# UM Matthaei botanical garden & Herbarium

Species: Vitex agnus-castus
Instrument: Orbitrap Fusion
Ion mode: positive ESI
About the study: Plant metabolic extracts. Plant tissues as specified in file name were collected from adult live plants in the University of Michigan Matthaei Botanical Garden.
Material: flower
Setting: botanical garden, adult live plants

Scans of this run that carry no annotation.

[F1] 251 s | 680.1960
MAJOR [25-100%] at m/z 680.1954.
MODERATE [5-25%] at m/z 256.7106 328.1180 334.6852 443.9817 506.1405 634.1912 662.1794 672.3357.
MINOR [0-5%] at m/z 82.9306 82.9361 136.1016 163.0388 257.3112 621.6313.

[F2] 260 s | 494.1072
MAJOR [25-100%] at m/z 332.0838 494.1071.
MODERATE [5-25%] at m/z 221.0674 331.0811 342.0962.
MINOR [0-5%] at m/z 80.9903 82.9270 118.0012 147.0438 192.0659 222.0765 245.2148 334.6734 334.7083 356.0741 374.0895.

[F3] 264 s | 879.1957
MAJOR [25-100%] at m/z 579.0919 597.1042 621.1006 645.1002 663.1081.
MODERATE [5-25%] at m/z 159.0778 345.9412 567.0898 587.7674 699.1395 747.7183.

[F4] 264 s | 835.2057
MAJOR [25-100%] at m/z 271.0596.
MODERATE [5-25%] at m/z 179.8063 283.0591 334.7083 380.8294 403.1017 457.0916 553.1132 583.1219 607.1219 649.1325 667.1417 685.1504.

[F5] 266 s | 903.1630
MAJOR [25-100%] at m/z 369.0281 387.0376 399.0385 417.0487 471.0581 489.0696 663.0790 783.1210.
MODERATE [5-25%] at m/z 351.0202 381.0282 405.0478 411.0363 425.7013 429.0482 435.0362 453.0465 515.4824 518.7347 681.0864 693.0872.
MINOR [0-5%] at m/z 107.0954 140.8620.

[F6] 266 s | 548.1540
MAJOR [25-100%] at m/z 548.1534.
MODERATE [5-25%] at m/z 249.0988 306.0767 370.1277 402.1183 462.1178.
MINOR [0-5%] at m/z 55.9833 87.0444 118.9994 135.9135 146.0597 147.0433 220.0969 232.0956 250.1107 280.0598 284.0904 297.8387 324.0840 367.7191 384.1046 502.1750.

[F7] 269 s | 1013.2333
MAJOR [25-100%] at m/z 163.0385 271.0595 557.1078.
MODERATE [5-25%] at m/z 325.0915 334.6743 403.1015 473.0861 569.1080 581.1049 599.1189 623.1149 689.1530 701.1454 731.1609 743.1301 761.1428 881.1954.
MINOR [0-5%] at m/z 93.9773 276.1728 278.3437 310.2784 311.0547 334.7189 449.2552 499.8537 683.1322 755.1554 893.2033.

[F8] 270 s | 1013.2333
MAJOR [25-100%] at m/z 163.0383 271.0592 557.1060.
MODERATE [5-25%] at m/z 325.0900 403.1034 473.0840 581.1061 599.1156 623.1187 689.1557 731.1567 743.1382 761.1527 881.1908.
MINOR [0-5%] at m/z 126.9814 160.1944 275.3054 284.9112 327.8029 467.3734 569.1065 674.0411 680.2230 683.1366 876.9133.

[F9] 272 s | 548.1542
MAJOR [25-100%] at m/z 548.1539.
MODERATE [5-25%] at m/z 249.0992 306.0757 370.1278 402.1175 462.1189.
MINOR [0-5%] at m/z 56.9008 86.0605 87.0443 121.0283 146.0599 147.0430 163.0624 188.0443 202.8812 203.0936 220.0954 232.0959 250.1068 263.2122 280.0599 284.0916 306.0424 324.0856 324.1449 342.0964 409.0041 410.1197 428.1323 543.1573.

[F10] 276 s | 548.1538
MAJOR [25-100%] at m/z 548.1541.
MODERATE [5-25%] at m/z 306.0757 370.1281 462.1173.
MINOR [0-5%] at m/z 87.0444 112.1159 121.0286 145.0532 146.0597 147.0439 163.0624 164.0717 220.0964 227.7431 232.0962 244.1334 249.0997 250.1069 280.0591 284.0910 287.0551 324.0856 331.0193 402.1173 428.1303.

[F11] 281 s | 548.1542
MAJOR [25-100%] at m/z 548.1539.
MODERATE [5-25%] at m/z 232.0965 249.0993 280.0596 402.1174 462.1176.
MINOR [0-5%] at m/z 87.0445 114.8749 146.0591 147.0438 162.0546 163.0621 220.0958 250.1061 298.0702 306.0762 310.0790 316.0817 328.0926 333.2068 370.1284 384.1063 396.1447 488.4062 540.7999.

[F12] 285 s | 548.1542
MAJOR [25-100%] at m/z 548.1535.
MODERATE [5-25%] at m/z 220.0962 249.0995 306.0755 333.2049 370.1280 402.1172 462.1169.
MINOR [0-5%] at m/z 60.0492 87.0443 124.0782 147.0436 250.1071 280.0596 291.7711 315.1940 316.0801 324.0861 332.3175 351.2160 396.1445 410.1224 437.9844 494.7249.

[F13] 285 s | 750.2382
MAJOR [25-100%] at m/z 750.2390.
MODERATE [5-25%] at m/z 398.1592 576.1852 704.2313.
MINOR [0-5%] at m/z 214.1742.

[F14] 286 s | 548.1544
MAJOR [25-100%] at m/z 548.1534.
MODERATE [5-25%] at m/z 220.0966 249.0989 315.1935 333.2059 402.1178 462.1178.
MINOR [0-5%] at m/z 87.0443 95.9044 147.0436 162.0524 163.0628 250.1070 280.0597 287.7461 298.0702 306.0743 316.0798 351.2149 370.1275.

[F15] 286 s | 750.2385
MAJOR [25-100%] at m/z 750.2382.
MODERATE [5-25%] at m/z 268.9754 298.0021 334.6600 334.6934 398.1592 519.8580 543.7917 704.2355 746.3790.
MINOR [0-5%] at m/z 90.9295 103.1051 138.9364.

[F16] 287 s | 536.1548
MAJOR [25-100%] at m/z 299.0614 536.1540.
MODERATE [5-25%] at m/z 384.1431.
MINOR [0-5%] at m/z 50.9445 72.9863 82.9322 101.0602 167.0552 189.7902 234.1138 239.0945 246.1103 263.1156 334.7281 344.9755 348.1632 359.0273 415.0384 436.0995 498.0491.

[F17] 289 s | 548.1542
MAJOR [25-100%] at m/z 548.1505.
MODERATE [5-25%] at m/z 87.0442 220.0952 249.0988 306.0724 315.1918 333.2048 370.1260 402.1184.
MINOR [0-5%] at m/z 121.1108 127.0383 147.0431 172.1067 195.0992 250.1059 280.0588 282.0689 298.0691 299.7860 351.2115 462.1119 469.8397 495.2568.

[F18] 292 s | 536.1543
MAJOR [25-100%] at m/z 163.0387 287.0544 288.0577 536.1553.
MODERATE [5-25%] at m/z 299.0611 411.0593.
MINOR [0-5%] at m/z 89.0388 121.0280 135.0438 145.0281 164.0421 167.0552 234.1136 237.0062 255.0179 263.1151 273.0277 280.0609 319.0819 323.0450 359.0274 375.0392 384.1428 393.0479 399.0392 415.0377 429.0687 436.1024 450.1103 503.1048 507.0811.

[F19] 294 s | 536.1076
MAJOR [25-100%] at m/z 163.0387 287.0545 288.0578.
MODERATE [5-25%] at m/z 167.0550 299.0614 393.0498 411.0579 415.0357 429.0700.
MINOR [0-5%] at m/z 82.9220 91.0574 117.0341 135.0436 145.0278 149.0443 150.1416 164.0422 239.0925 255.0171 281.0515 351.7566 359.0273 375.0370 398.1230 450.1088 503.1056 506.7949 507.0792.

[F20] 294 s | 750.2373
MAJOR [25-100%] at m/z 750.2372.
MODERATE [5-25%] at m/z 260.1280 398.1594 514.1859 576.1862 704.2325.
MINOR [0-5%] at m/z 166.0713 204.0982 236.2552 278.1395 291.2945 331.6981 346.9945 558.1769 660.2322 688.2359.

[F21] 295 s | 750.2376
MAJOR [25-100%] at m/z 750.2386.
MODERATE [5-25%] at m/z 260.1289 398.1581 514.1855 688.2416 704.2299.
MINOR [0-5%] at m/z 54.0702 62.0725 83.0695 278.1389 358.8832 576.1846.

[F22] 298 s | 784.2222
MAJOR [25-100%] at m/z 432.1421 784.2209.
MODERATE [5-25%] at m/z 548.1699 592.1589 610.1678 722.2215 738.2141.
MINOR [0-5%] at m/z 246.0732 271.3345 284.0901 306.0724.

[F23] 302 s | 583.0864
MAJOR [25-100%] at m/z 361.0224 379.0331.
MODERATE [5-25%] at m/z 325.0007 343.0129 385.0226 403.0319 413.0161 431.0273 519.0433 537.0535.
MINOR [0-5%] at m/z 108.9546 126.0200 170.8144 363.9084 384.0373 441.0140 443.0272 459.0241 501.0398 536.4019.

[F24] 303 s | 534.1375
MAJOR [25-100%] at m/z 388.1017 534.1368.
MODERATE [5-25%] at m/z 206.0801 235.0835 236.0904.
MINOR [0-5%] at m/z 76.0977 77.9598 78.0807 80.0276 91.0471 163.0380 218.0790 267.0328 294.6861 320.2457 356.1124 472.1322 516.1324.

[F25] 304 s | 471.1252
MAJOR [25-100%] at m/z 284.0912 471.1238.
MODERATE [5-25%] at m/z 146.0597 188.0702 189.0518 305.0625 323.0731.
MINOR [0-5%] at m/z 118.0647 121.0284 144.0800 147.0437 164.0700 203.0304 206.9585 256.0951 263.0510 305.0297 342.0945 409.3445 469.3249.

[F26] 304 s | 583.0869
MAJOR [25-100%] at m/z 361.0223 379.0327 403.0317.
MODERATE [5-25%] at m/z 325.0014 343.0136 385.0229 413.0179 441.0146 519.0455 537.0530.
MINOR [0-5%] at m/z 82.9215 86.9531 97.0286 211.0599 239.9810 322.9324 335.0483 384.0371 431.0292.

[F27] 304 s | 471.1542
MAJOR [25-100%] at m/z 188.0703 284.0911.
MODERATE [5-25%] at m/z 146.0598 189.0520 305.0626 323.0728.
MINOR [0-5%] at m/z 121.0301 144.0812 164.0702 256.0959 342.0958.

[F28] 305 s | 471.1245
MAJOR [25-100%] at m/z 188.0703 284.0911 471.1290.
MODERATE [5-25%] at m/z 146.0598 164.0704.
MINOR [0-5%] at m/z 121.0293 144.0805 170.0601 189.0520 256.0965 305.0636 323.0728 342.0966.

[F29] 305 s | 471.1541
MAJOR [25-100%] at m/z 188.0703 284.0912.
MODERATE [5-25%] at m/z 146.0598 471.1500.
MINOR [0-5%] at m/z 66.0382 104.9955 121.0293 144.0807 164.0701 189.0524 244.0665 256.0959 305.0623 342.0947 440.2191 452.7193.

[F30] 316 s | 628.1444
MAJOR [25-100%] at m/z 344.2578 362.2682 380.2787 628.1453.
MODERATE [5-25%] at m/z 140.0704 154.0860 191.1796 370.1277.
MINOR [0-5%] at m/z 241.1935 243.2093 283.2058 370.2353 610.3224.
